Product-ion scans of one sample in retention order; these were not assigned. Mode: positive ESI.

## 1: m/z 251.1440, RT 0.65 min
```text
(72.080 100.00)
(216.121 35.08)
(198.114 33.06)
(84.081 13.83)
(154.087 5.87)
(215.136 5.53)
(113.103 5.40)
(70.067 4.66)
(85.083 4.32)
(84.956 4.18)
(126.096 4.12)
(145.062 4.05)
(114.117 3.64)
(199.122 3.58)
(218.139 3.31)
```

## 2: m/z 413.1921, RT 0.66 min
```text
(216.123 100.00)
(234.134 44.48)
(198.108 18.53)
(217.124 17.97)
(377.188 16.35)
(235.137 8.56)
(341.171 8.27)
(395.200 8.08)
(378.186 6.94)
(84.080 6.27)
(72.078 6.18)
(251.163 6.18)
(232.123 5.89)
(377.275 5.51)
(215.188 4.94)
(98.072 4.85)
(341.224 4.75)
```

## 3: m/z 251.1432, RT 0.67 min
```text
(72.080 100.00)
(216.123 33.94)
(198.112 29.00)
(84.079 14.43)
(84.963 8.17)
(70.066 7.31)
(154.083 6.37)
(217.124 5.58)
(114.091 4.56)
(73.083 4.37)
(199.111 3.84)
(144.102 3.46)
(215.140 3.09)
```

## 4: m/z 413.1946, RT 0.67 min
```text
(216.123 100.00)
(234.134 56.64)
(198.110 17.54)
(395.198 16.16)
(214.919 11.47)
(377.198 11.35)
(217.123 9.13)
(396.212 6.43)
(232.114 6.12)
(217.165 6.07)
(84.080 5.47)
(235.137 4.21)
(199.114 3.96)
(378.243 3.96)
(232.910 3.85)
(293.143 3.60)
(72.085 3.48)
(198.936 3.24)
```

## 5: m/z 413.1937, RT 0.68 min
```text
(216.123 100.00)
(234.132 49.83)
(198.111 11.99)
(377.193 11.75)
(395.199 11.46)
(214.915 9.95)
(217.118 9.09)
(235.134 9.05)
(84.080 4.79)
(341.160 4.50)
(293.172 4.31)
(232.922 4.07)
(232.116 3.88)
(378.193 3.60)
(198.946 3.55)
(251.155 3.55)
(72.079 3.36)
(342.209 3.36)
```

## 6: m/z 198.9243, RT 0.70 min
```text
(84.958 100.00)
(85.028 10.62)
(112.004 10.05)
(97.027 9.67)
(84.078 9.38)
(70.981 6.60)
(110.011 6.03)
(114.089 5.93)
(125.088 5.74)
(80.953 5.65)
```

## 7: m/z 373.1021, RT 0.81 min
```text
(201.051 100.00)
(192.049 54.00)
(282.082 33.13)
(281.050 25.71)
(194.070 12.93)
(283.081 9.64)
(221.036 8.03)
(171.041 7.65)
(156.036 7.57)
(85.027 6.35)
(162.037 6.35)
(202.057 5.89)
(193.034 5.36)
(192.176 5.20)
(73.035 5.13)
(97.028 5.13)
(127.039 4.97)
(239.048 4.59)
```

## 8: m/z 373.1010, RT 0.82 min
```text
(201.052 100.00)
(192.049 53.91)
(282.080 46.58)
(281.055 20.12)
(194.067 11.00)
(239.043 10.60)
(221.034 9.71)
(171.037 7.83)
(203.049 7.73)
(193.043 7.63)
(210.064 7.63)
(283.100 7.34)
(154.998 7.14)
(156.031 7.14)
(85.035 6.74)
(193.155 6.44)
(156.087 5.95)
(127.037 5.75)
```

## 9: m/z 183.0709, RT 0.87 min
```text
(69.033 100.00)
(83.049 27.05)
(85.027 21.77)
(99.046 11.29)
(73.027 10.22)
(91.053 8.65)
(61.026 7.83)
(129.057 7.50)
(81.033 6.76)
(71.011 6.68)
(104.105 5.52)
(111.044 5.36)
(67.051 4.95)
(79.055 4.86)
(147.045 4.62)
(137.065 4.37)
(71.052 4.21)
(97.033 4.04)
```

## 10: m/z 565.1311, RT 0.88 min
```text
(409.095 100.00)
(427.101 98.63)
(529.135 73.05)
(547.144 58.69)
(511.121 49.73)
(445.117 38.60)
(481.117 36.43)
(379.083 32.37)
(512.128 31.42)
(428.110 31.01)
(499.120 30.40)
(530.127 30.08)
(469.110 29.13)
(493.112 28.10)
(397.090 25.61)
(500.121 21.55)
(355.091 20.91)
(391.087 20.40)
```

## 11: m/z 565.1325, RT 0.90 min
```text
(427.102 100.00)
(529.132 68.60)
(409.093 65.58)
(511.128 57.08)
(547.143 55.76)
(499.124 41.43)
(428.103 29.69)
(379.084 28.49)
(445.106 28.25)
(457.111 24.71)
(469.112 22.91)
(493.112 22.23)
(481.118 21.84)
(512.129 21.55)
(397.092 21.33)
(530.133 20.40)
(325.073 18.04)
(391.085 17.32)
```

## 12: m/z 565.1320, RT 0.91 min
```text
(427.103 100.00)
(409.091 98.00)
(529.136 77.93)
(511.121 68.60)
(547.142 46.26)
(499.121 45.29)
(445.111 38.84)
(481.111 37.38)
(379.085 37.04)
(457.112 29.44)
(469.112 28.93)
(530.139 28.93)
(512.123 25.42)
(428.106 20.83)
(397.097 20.75)
(391.084 19.78)
(451.096 19.56)
(493.113 19.52)
```

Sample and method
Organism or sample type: Eremophila undulata
Instrument: micrOTOF-Q II
Phylogenetic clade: h14
Material: leaf extract
Setting: eremean
Study: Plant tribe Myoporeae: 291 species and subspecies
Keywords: Eremophila, Scrophulariaceae, Myoporeae, diterpenoid, serrulatane, viscidane
MassIVE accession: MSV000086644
